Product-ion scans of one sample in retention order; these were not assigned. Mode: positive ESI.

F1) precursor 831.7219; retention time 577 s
831.725 | 100
829.072 | 1
828.909 | 2
820.655 | 2
790.383 | 1
773.668 | 2
772.500 | 4
771.615 | 1
771.462 | 1
769.747 | 1
724.365 | 1
695.318 | 1
648.500 | 5
578.522 | 1
575.504 | 2
195.037 | 1
184.073 | 4
59.063 | 6

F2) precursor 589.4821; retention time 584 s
589.482 | 100
395.247 | 2
395.075 | 43
355.285 | 6
313.282 | 7
237.082 | 1
217.196 | 4
201.045 | 14
195.036 | 4
147.119 | 2
133.105 | 2
109.100 | 2
95.085 | 2
81.070 | 2

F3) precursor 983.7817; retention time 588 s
983.782 | 100
947.795 | 1
947.762 | 1
947.711 | 14
925.716 | 6
923.777 | 1
923.737 | 2
923.701 | 5
923.653 | 1
923.529 | 1
898.740 | 1
898.701 | 5
789.620 | 1
643.482 | 2
601.521 | 1
504.462 | 1
59.076 | 1
59.063 | 3

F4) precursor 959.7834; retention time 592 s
959.781 | 100
956.693 | 1
901.716 | 2
899.710 | 4
877.728 | 1
874.702 | 14
655.519 | 1
626.526 | 1
59.064 | 4

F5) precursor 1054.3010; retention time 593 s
1054.299 | 100
1037.291 | 2
973.727 | 39
669.483 | 6
647.511 | 1
503.106 | 5
429.087 | 8
415.037 | 2
355.070 | 13
341.015 | 2
295.098 | 2
281.050 | 5
221.081 | 2

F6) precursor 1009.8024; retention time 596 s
1009.800 | 40
951.738 | 75
949.729 | 100
924.708 | 10
647.519 | 3
623.512 | 4

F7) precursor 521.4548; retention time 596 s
521.458 | 100
419.357 | 3
313.283 | 1
283.073 | 2
281.046 | 1
265.268 | 7
264.289 | 1
264.268 | 1
223.063 | 1
219.233 | 4
195.035 | 5
155.066 | 2
147.068 | 3
109.102 | 3

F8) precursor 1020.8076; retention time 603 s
1020.806 | 100
1017.556 | 1
1017.490 | 1
1003.777 | 4
1003.732 | 1
975.744 | 33
972.635 | 1
951.724 | 3
925.734 | 2
876.721 | 2
826.705 | 2
699.539 | 8
675.529 | 4
673.517 | 9
671.503 | 4
645.487 | 3
387.289 | 2

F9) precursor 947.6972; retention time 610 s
944.789 | 5
930.767 | 31
674.526 | 7
648.510 | 11
647.509 | 6
628.538 | 5
626.525 | 100
625.521 | 54
624.509 | 3
602.524 | 4
600.509 | 19
599.506 | 11
340.294 | 6
339.291 | 13
313.275 | 5
287.238 | 7
269.227 | 6
203.180 | 6

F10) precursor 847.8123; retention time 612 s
830.734 | 18
812.720 | 4
602.524 | 16
601.518 | 7
578.523 | 10
577.522 | 5
576.507 | 61
575.503 | 28
574.492 | 100
573.489 | 51
552.508 | 36
551.504 | 21
550.491 | 54
549.487 | 30
548.476 | 19
547.472 | 12
313.273 | 6
261.222 | 4

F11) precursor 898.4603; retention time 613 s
881.761 | 36
880.752 | 4
624.510 | 4
601.520 | 100
599.505 | 60
577.513 | 4
576.507 | 11
575.503 | 6

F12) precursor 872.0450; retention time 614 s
855.750 | 43
854.749 | 7
854.728 | 10
601.519 | 8
600.514 | 18
599.507 | 89
598.504 | 9
598.482 | 8
597.490 | 10
589.478 | 9
577.518 | 43
576.512 | 17
575.506 | 100
574.495 | 15
573.486 | 18
552.508 | 31
551.515 | 14
550.497 | 15

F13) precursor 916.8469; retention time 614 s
916.849 | 100
913.843 | 2
899.773 | 1
898.840 | 1
636.509 | 1
635.498 | 1
617.539 | 1
615.515 | 1
612.610 | 14
612.504 | 1
605.554 | 8
579.538 | 1
576.509 | 1
575.502 | 1
264.270 | 3
262.254 | 8

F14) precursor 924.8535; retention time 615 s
921.861 | 7
907.771 | 45
651.529 | 35
650.525 | 25
649.522 | 7
627.530 | 28
626.526 | 19
625.518 | 10
603.529 | 6
602.524 | 6
599.505 | 4
579.527 | 9
578.524 | 9
577.512 | 92
576.509 | 100
575.506 | 39
314.261 | 9
313.257 | 8

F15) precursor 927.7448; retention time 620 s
924.866 | 7
910.787 | 100
909.785 | 12
892.776 | 9
654.543 | 52
653.542 | 55
652.540 | 27
630.546 | 29
629.543 | 37
628.538 | 28
627.527 | 14
605.539 | 7
579.528 | 8
578.515 | 40
577.511 | 64
576.508 | 48
575.503 | 10
316.272 | 8

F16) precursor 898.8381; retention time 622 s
895.932 | 4
881.762 | 28
863.751 | 3
625.521 | 45
599.505 | 34
577.520 | 100
575.504 | 4
551.502 | 4
339.290 | 10
313.275 | 10
287.238 | 15
269.227 | 9
203.180 | 8

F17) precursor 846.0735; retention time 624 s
828.716 | 23
827.716 | 12
785.665 | 23
600.507 | 85
574.515 | 39
572.468 | 39
551.501 | 38
548.476 | 100
547.516 | 29
547.465 | 48
537.481 | 61
473.324 | 18
184.073 | 55

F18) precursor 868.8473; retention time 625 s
868.849 | 100
866.065 | 7
853.741 | 9
853.712 | 1
810.616 | 2
810.580 | 4
614.615 | 12
612.631 | 2
612.612 | 8
586.626 | 2
586.593 | 7
580.541 | 2
547.527 | 1
368.388 | 2
264.267 | 21
262.256 | 7
184.073 | 1

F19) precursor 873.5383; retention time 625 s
871.966 | 6
868.709 | 9
857.766 | 16
856.744 | 8
839.751 | 4
603.529 | 4
602.538 | 4
602.516 | 5
601.523 | 100
601.493 | 4
600.515 | 12
599.518 | 7
599.501 | 13
577.519 | 88
576.506 | 22
575.506 | 81
574.493 | 5
552.499 | 6

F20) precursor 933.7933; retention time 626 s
933.785 | 100
924.793 | 1
907.784 | 2
651.533 | 10
629.551 | 1
627.542 | 3
625.519 | 7
623.509 | 4
603.536 | 14
601.516 | 1
577.522 | 20
341.306 | 1
339.290 | 2
313.264 | 3
295.240 | 1
287.238 | 1
239.236 | 1
203.182 | 1

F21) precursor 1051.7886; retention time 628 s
1051.801 | 93
991.648 | 5
931.811 | 5
931.777 | 10
905.760 | 17
893.751 | 5
857.749 | 20
195.036 | 100
168.985 | 4
116.969 | 6

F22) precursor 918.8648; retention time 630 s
918.861 | 100
915.933 | 1
915.879 | 1
900.874 | 1
900.776 | 3
858.718 | 2
828.675 | 3
816.695 | 1
632.637 | 1
625.527 | 1
619.564 | 2
618.564 | 1
614.625 | 19
613.519 | 1
591.533 | 2
392.389 | 2
264.271 | 14

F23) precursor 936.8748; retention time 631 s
936.875 | 26
632.636 | 100
614.625 | 9
264.269 | 16

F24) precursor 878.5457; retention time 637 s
860.777 | 4
605.543 | 49
604.538 | 90
603.535 | 34
581.541 | 11
580.538 | 30
579.527 | 63
578.523 | 100
577.517 | 59
576.507 | 31
575.505 | 13

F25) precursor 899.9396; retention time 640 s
882.763 | 44
864.773 | 4
626.525 | 6
625.518 | 3
617.516 | 3
603.539 | 3
602.523 | 100
601.522 | 57
600.510 | 71
599.503 | 32
578.520 | 17
577.521 | 9
565.521 | 7
537.488 | 4
313.272 | 3

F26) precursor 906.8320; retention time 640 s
906.834 | 100
902.815 | 2
889.820 | 3
633.581 | 4
632.557 | 4
629.551 | 4
624.498 | 3
623.498 | 3
609.564 | 4
608.562 | 7
607.555 | 21
606.555 | 16
605.548 | 46
604.537 | 16
603.534 | 42
602.522 | 3
601.518 | 26
577.521 | 10

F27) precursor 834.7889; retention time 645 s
834.791 | 93
817.759 | 19
723.603 | 74
589.547 | 7
575.509 | 36
563.530 | 4
561.569 | 4
561.525 | 75
537.525 | 100
533.499 | 10
397.379 | 4
327.233 | 24
184.073 | 45

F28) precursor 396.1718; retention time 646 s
379.212 | 32
275.276 | 16
261.259 | 24
257.224 | 32
243.214 | 23
217.194 | 22
215.185 | 29
202.047 | 86
202.039 | 14
201.160 | 28
201.045 | 100
189.157 | 20
165.162 | 25
161.132 | 67
149.024 | 94
147.116 | 36
135.118 | 55
119.088 | 16

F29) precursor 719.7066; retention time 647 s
398.388 | 100
397.384 | 71
161.132 | 3
147.116 | 3

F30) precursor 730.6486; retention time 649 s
730.650 | 60
383.367 | 100
273.259 | 5
195.031 | 9
184.071 | 5
135.114 | 4

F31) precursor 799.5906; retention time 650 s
799.594 | 100
797.048 | 2
605.077 | 3
491.264 | 1
411.050 | 10
397.386 | 22
371.225 | 3
343.194 | 45
217.016 | 5
149.132 | 2
95.092 | 1

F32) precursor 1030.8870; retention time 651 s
1030.885 | 100
1013.858 | 4
1013.714 | 1
995.662 | 1
970.760 | 3
935.555 | 4
872.826 | 1
872.782 | 5
836.620 | 1
819.039 | 1
709.614 | 19
685.615 | 6
683.598 | 2
659.601 | 5
647.498 | 1
423.385 | 3
287.236 | 2
203.179 | 2

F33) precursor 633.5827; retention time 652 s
633.582 | 100
631.619 | 1
631.568 | 1
615.629 | 4
556.156 | 1
368.392 | 1
295.294 | 1
283.288 | 1
282.279 | 1
265.272 | 7
264.270 | 11
252.267 | 3
205.196 | 1

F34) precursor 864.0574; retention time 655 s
846.796 | 23
606.548 | 5
604.540 | 26
603.549 | 4
603.529 | 6
590.555 | 28
590.519 | 4
589.560 | 11
578.528 | 4
577.519 | 4
576.503 | 7
575.515 | 6
566.559 | 100
565.557 | 50
564.543 | 75
563.539 | 38
562.528 | 45
561.523 | 24

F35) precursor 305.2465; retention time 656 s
305.247 | 100
287.242 | 14
269.229 | 2
221.150 | 4
185.137 | 1
175.145 | 4
147.116 | 5
135.116 | 5
133.107 | 10
121.104 | 6
119.090 | 3
119.084 | 2
111.097 | 2
107.087 | 5
95.087 | 2
93.075 | 1
81.073 | 4
77.044 | 1

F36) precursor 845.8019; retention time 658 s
828.719 | 25
827.686 | 29
785.671 | 15
743.632 | 45
725.594 | 16
603.537 | 16
600.512 | 40
599.516 | 16
589.547 | 25
573.478 | 11
565.554 | 100
563.540 | 26
561.533 | 32
548.480 | 49
547.473 | 19
541.540 | 13
221.049 | 14
195.039 | 14

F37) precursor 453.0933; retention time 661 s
453.093 | 27
259.066 | 100
217.018 | 40

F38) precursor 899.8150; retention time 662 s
896.996 | 4
882.766 | 51
880.740 | 12
864.753 | 5
626.523 | 3
625.540 | 4
604.540 | 4
602.523 | 100
601.520 | 49
600.507 | 66
599.508 | 32
579.535 | 5
578.524 | 9
577.522 | 4

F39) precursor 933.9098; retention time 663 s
930.904 | 5
916.840 | 11
662.620 | 6
660.603 | 70
659.597 | 28
636.603 | 100
635.599 | 48
634.585 | 95
633.583 | 45
632.572 | 76
631.568 | 38
606.555 | 22
605.551 | 13
604.541 | 77
603.537 | 40
578.523 | 10
576.508 | 53
575.506 | 36

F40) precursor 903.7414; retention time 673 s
903.744 | 100
900.857 | 1
895.807 | 1
886.796 | 2
623.500 | 1
621.491 | 1
606.554 | 3
605.550 | 2
604.540 | 14
603.536 | 8
602.525 | 4
601.519 | 2

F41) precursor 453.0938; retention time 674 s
453.093 | 32
259.066 | 100
217.018 | 36

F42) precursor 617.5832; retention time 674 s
617.585 | 100
558.202 | 4
558.170 | 22
499.165 | 4
499.149 | 4
295.130 | 3
71.088 | 3
57.075 | 2

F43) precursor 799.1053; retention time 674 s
799.110 | 14
781.085 | 4
605.077 | 31
587.059 | 9
411.047 | 100
217.018 | 46

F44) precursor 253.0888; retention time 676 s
253.090 | 8
195.036 | 100
152.989 | 4
134.979 | 8
116.969 | 91
114.953 | 4
59.064 | 48

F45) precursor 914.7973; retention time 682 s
914.801 | 100
911.967 | 1
911.926 | 1
897.792 | 1
871.839 | 1
871.808 | 2
832.591 | 2
829.719 | 1
617.547 | 1
601.546 | 1
601.522 | 1
599.497 | 1
486.468 | 1
486.433 | 15
429.395 | 1
429.371 | 6
165.092 | 10

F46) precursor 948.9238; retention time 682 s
931.871 | 3
703.658 | 3
689.647 | 14
677.649 | 6
675.632 | 67
663.630 | 3
661.613 | 6
649.615 | 100
647.598 | 20
621.588 | 4
605.552 | 17
591.535 | 6
577.521 | 77
563.505 | 15
549.493 | 5

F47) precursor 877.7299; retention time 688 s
877.727 | 100
874.962 | 1
874.927 | 1
860.781 | 1
621.487 | 1
604.541 | 8
603.532 | 5
599.502 | 1
597.486 | 2
580.537 | 2
579.535 | 2
578.524 | 11
577.520 | 7
576.506 | 1
575.506 | 2

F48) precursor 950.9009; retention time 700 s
950.913 | 100
933.781 | 5
705.671 | 2
691.660 | 10
677.648 | 34
663.631 | 4
653.564 | 3
651.537 | 6
649.636 | 2
649.610 | 9
603.532 | 7
601.539 | 4
579.537 | 5
565.519 | 6
551.503 | 7
537.490 | 7
315.269 | 2
313.257 | 1

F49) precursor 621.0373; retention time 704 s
621.042 | 100
603.030 | 51
445.023 | 7
427.012 | 94
324.908 | 17
232.985 | 9

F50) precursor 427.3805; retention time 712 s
427.380 | 56
383.094 | 9
369.038 | 4
367.073 | 22
344.991 | 8
297.246 | 19
245.151 | 11
233.142 | 14
233.071 | 17
233.058 | 7
233.013 | 11
232.989 | 100
217.019 | 59
203.128 | 13
185.120 | 61
165.093 | 29
139.110 | 12
121.111 | 5

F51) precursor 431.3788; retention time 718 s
431.381 | 11
237.083 | 100
195.036 | 72
134.978 | 4
116.968 | 25

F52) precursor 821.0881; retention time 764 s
803.073 | 100
627.056 | 61
626.999 | 81
609.049 | 90
603.537 | 6
584.954 | 5
575.505 | 15
549.486 | 5
547.474 | 18
540.892 | 5
523.471 | 14
521.461 | 8
450.977 | 12
433.028 | 99
393.037 | 87
353.047 | 3
239.000 | 55
217.018 | 9

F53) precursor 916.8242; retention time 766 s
916.819 | 100
913.946 | 2
913.921 | 1
907.641 | 3
886.675 | 1
881.774 | 2
858.592 | 1
844.227 | 1
834.589 | 2
821.474 | 2
722.476 | 7
619.568 | 2
617.552 | 4
617.511 | 2
603.539 | 3
601.520 | 2
531.030 | 1
59.064 | 6

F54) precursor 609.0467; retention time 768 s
609.047 | 17
393.037 | 100
217.018 | 12

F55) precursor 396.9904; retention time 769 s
396.989 | 67
338.952 | 3
314.986 | 100
277.029 | 12
239.003 | 10
217.023 | 5
203.062 | 3

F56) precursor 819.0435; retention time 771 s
819.045 | 100
801.058 | 8
625.034 | 15
624.983 | 3
607.029 | 14
603.047 | 2
603.033 | 3
561.155 | 3
448.997 | 5
431.002 | 4
427.005 | 1
393.037 | 35
350.988 | 2
217.018 | 2

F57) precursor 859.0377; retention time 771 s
859.034 | 40
796.858 | 4
771.054 | 3
665.054 | 8
665.005 | 100
449.020 | 4
449.001 | 10
448.978 | 4

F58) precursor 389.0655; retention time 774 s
389.066 | 5
371.055 | 16
195.036 | 100
134.979 | 5
116.968 | 31

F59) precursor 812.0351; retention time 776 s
812.034 | 26
618.182 | 8
618.006 | 100
617.181 | 6
616.171 | 7
575.959 | 4
515.900 | 4
441.988 | 11

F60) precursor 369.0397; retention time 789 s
369.040 | 100
326.991 | 26
308.979 | 9
308.955 | 3
232.980 | 5
224.886 | 4
195.037 | 31
193.021 | 18
157.000 | 17
134.981 | 4
128.969 | 5
116.968 | 20

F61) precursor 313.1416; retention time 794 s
313.141 | 29
295.256 | 4
271.947 | 9
239.071 | 7
205.105 | 4
205.085 | 21
149.023 | 100
119.089 | 29
118.087 | 26
91.056 | 69
65.041 | 3

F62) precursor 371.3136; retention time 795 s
353.044 | 8
329.007 | 31
310.998 | 15
295.003 | 3
268.949 | 11
195.036 | 100
184.856 | 6
134.979 | 6
116.968 | 56

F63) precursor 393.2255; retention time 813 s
393.223 | 22
376.258 | 9
374.975 | 3
374.951 | 4
351.199 | 4
314.985 | 4
293.007 | 4
232.983 | 6
216.953 | 4
199.146 | 4
195.036 | 26
167.035 | 8
149.023 | 100
116.970 | 5
115.075 | 5
71.088 | 4

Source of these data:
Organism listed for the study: Homo sapiens/Rattus norvegicus
Method: QTOF positive mode
Project: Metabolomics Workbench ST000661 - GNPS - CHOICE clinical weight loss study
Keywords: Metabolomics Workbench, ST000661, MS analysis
